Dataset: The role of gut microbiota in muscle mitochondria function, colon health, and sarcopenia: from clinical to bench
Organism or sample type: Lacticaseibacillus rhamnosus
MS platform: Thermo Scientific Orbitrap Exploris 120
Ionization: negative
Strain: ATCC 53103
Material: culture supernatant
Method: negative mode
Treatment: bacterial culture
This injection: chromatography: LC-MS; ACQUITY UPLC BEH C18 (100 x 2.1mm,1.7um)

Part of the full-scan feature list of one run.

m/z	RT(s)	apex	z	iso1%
435.7	276	2.0e5	-	-
221.0	276	1.8e5	-	-
795.3	276	1.5e5	-	-
901.4	276	6.8e5	1	50
901.9	276	4.8e5	1	43
551.7	276	3.8e5	-	-
598.3	276	2.0e5	-	-
872.4	276	1.2e5	-	-
774.9	276	1.2e5	-	-
142.1	276	1.0e5	-	-
689.3	276	6.8e4	-	-
421.1	277	9.5e5	-	-
611.1	277	2.5e5	-	-
457.7	277	2.4e5	-	-
834.9	277	2.0e5	-	-
819.9	277	1.9e5	-	-
834.4	277	1.8e5	-	-
820.4	277	1.6e5	-	-
835.4	277	1.6e5	-	-
1107.0	277	1.6e5	-	-
699.3	277	1.2e5	-	-
775.3	277	1.1e5	-	-
598.8	277	9.6e4	-	-
838.9	278	1.3e6	1	42
839.4	278	1.1e6	-	-
909.9	278	8.7e5	-	-
909.4	278	8.1e5	1	42
717.3	278	3.2e5	-	-
748.3	278	2.2e5	-	-
771.3	278	1.8e5	-	-
264.1	278	1.4e5	-	-
888.4	278	1.2e5	-	-
884.3	278	1.2e5	-	-
672.3	278	1.1e5	-	-
297.2	278	1.1e5	-	-
637.7	278	6.8e4	-	-
90.0	278	6.2e5	-	-
655.3	278	3.6e5	1	44
716.8	278	3.4e5	-	-
534.7	278	2.8e5	1	31
